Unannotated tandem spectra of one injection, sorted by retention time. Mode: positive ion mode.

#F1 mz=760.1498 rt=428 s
184.074 (100), 125.001 (4), 741.625 (3)

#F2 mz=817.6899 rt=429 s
759.635 (100), 184.074 (23), 817.679 (22), 758.510 (3)

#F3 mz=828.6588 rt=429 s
770.605 (100), 828.655 (26), 184.075 (14)

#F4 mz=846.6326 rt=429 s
788.617 (100), 184.075 (15)

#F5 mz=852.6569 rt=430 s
794.604 (100), 852.647 (29), 184.074 (12)

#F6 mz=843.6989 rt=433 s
785.653 (100), 843.695 (25), 184.074 (24), 783.612 (2)

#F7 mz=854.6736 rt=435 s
796.619 (100), 854.671 (15), 184.073 (12), 794.623 (3)

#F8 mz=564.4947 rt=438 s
547.476 (100), 221.116 (45), 277.182 (14), 473.401 (12), 564.494 (9), 295.186 (5), 175.113 (5), 415.359 (4), 161.104 (4), 151.074 (3), 547.325 (3), 193.122 (3), 191.104 (3), 295.196 (2)

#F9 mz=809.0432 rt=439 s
749.563 (100), 625.571 (79), 624.570 (14), 184.073 (13), 748.565 (9), 785.658 (4), 788.602 (3), 146.982 (3), 788.632 (3), 789.625 (3), 806.061 (2), 750.569 (2)

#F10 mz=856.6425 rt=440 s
798.634 (100), 856.650 (39), 184.074 (15)

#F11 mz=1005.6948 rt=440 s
811.665 (100), 1005.695 (24), 184.073 (11)

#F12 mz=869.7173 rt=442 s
811.667 (100), 184.073 (16), 869.715 (16)

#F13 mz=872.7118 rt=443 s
814.630 (100), 184.074 (16), 439.272 (2)

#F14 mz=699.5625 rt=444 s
601.515 (100), 699.562 (95), 579.536 (95), 59.063 (26), 639.446 (15), 639.470 (14), 253.246 (9), 579.433 (8), 303.223 (5), 551.513 (5), 682.552 (4), 120.966 (4), 601.478 (3), 594.177 (3), 523.490 (3), 341.198 (3), 327.304 (2), 123.120 (2)

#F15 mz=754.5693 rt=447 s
754.572 (100), 363.289 (42), 613.554 (20), 392.292 (20), 486.298 (4), 337.277 (3), 736.559 (2), 307.299 (2), 418.310 (1), 294.313 (1), 737.532 (1), 595.539 (1)

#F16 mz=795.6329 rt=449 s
795.632 (100), 736.560 (25), 612.567 (13)

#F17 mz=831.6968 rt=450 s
831.690 (100), 773.642 (89), 184.073 (32), 772.624 (2)

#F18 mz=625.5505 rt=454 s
625.548 (100), 59.063 (49), 237.086 (10), 590.520 (6), 195.032 (3), 497.406 (3)

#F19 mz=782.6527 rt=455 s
764.636 (100), 782.646 (55), 602.583 (44), 262.252 (21), 584.575 (11), 184.073 (9), 641.580 (9), 620.604 (5), 586.588 (3), 264.269 (3), 280.263 (3), 620.582 (2), 250.253 (2)

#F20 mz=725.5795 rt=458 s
725.584 (100), 667.234 (18), 59.063 (17), 652.416 (5), 708.477 (4), 312.305 (3), 665.118 (2), 651.190 (2), 596.357 (2), 609.390 (2), 665.467 (2), 665.489 (1), 664.470 (1), 429.374 (1), 666.494 (1), 652.462 (1), 651.214 (1)

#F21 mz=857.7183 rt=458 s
799.666 (100), 857.717 (17), 184.074 (17), 195.037 (6)

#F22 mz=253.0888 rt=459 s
195.036 (100), 116.969 (76), 59.063 (32), 114.955 (6), 134.987 (3), 88.936 (3), 134.977 (2), 152.991 (2)

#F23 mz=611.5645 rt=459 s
576.505 (100), 314.277 (25), 338.277 (23), 313.273 (21), 337.273 (16), 356.073 (9), 355.072 (6), 339.292 (5), 340.294 (5), 312.262 (4), 594.516 (4), 311.256 (3), 578.132 (3), 575.501 (2), 281.053 (2)

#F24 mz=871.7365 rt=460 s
813.682 (100), 184.074 (18), 871.736 (12)

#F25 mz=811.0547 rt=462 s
751.578 (100), 627.585 (65), 626.584 (13), 750.576 (9), 752.580 (2), 750.608 (2)

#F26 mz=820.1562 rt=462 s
820.150 (100), 184.074 (12), 813.671 (6), 612.618 (5), 795.659 (4), 790.607 (3), 760.627 (3), 390.371 (2), 636.623 (2), 613.612 (2), 760.593 (2), 605.609 (2), 817.493 (2), 364.354 (2), 790.635 (2), 630.635 (2), 586.585 (1), 630.613 (1), 604.597 (1), 761.067 (1), 606.615 (1), 795.695 (1), 790.098 (1), 264.270 (1), 185.078 (1), 790.585 (1), 767.537 (1), 766.522 (1)

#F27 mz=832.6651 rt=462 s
832.656 (100), 774.635 (13), 612.597 (7), 184.071 (4), 803.112 (3), 774.666 (3), 630.630 (2), 792.573 (2), 447.350 (2), 811.660 (2), 792.521 (2), 385.263 (1), 772.521 (1), 670.637 (1), 355.064 (1), 813.670 (1), 631.627 (1), 630.602 (1)

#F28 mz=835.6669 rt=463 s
835.662 (100), 776.590 (25), 652.598 (13)

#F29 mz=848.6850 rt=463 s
790.669 (100), 790.630 (82), 184.073 (75), 789.567 (34), 652.601 (19), 789.671 (18), 776.588 (13), 185.076 (7), 835.673 (6), 665.571 (6), 845.922 (5), 776.612 (5), 788.562 (4), 186.080 (3)

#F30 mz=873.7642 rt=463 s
815.689 (100), 184.072 (14), 814.575 (14), 814.686 (11), 185.077 (4)

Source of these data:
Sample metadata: run type: pooled QC; method: positive ion mode
Study: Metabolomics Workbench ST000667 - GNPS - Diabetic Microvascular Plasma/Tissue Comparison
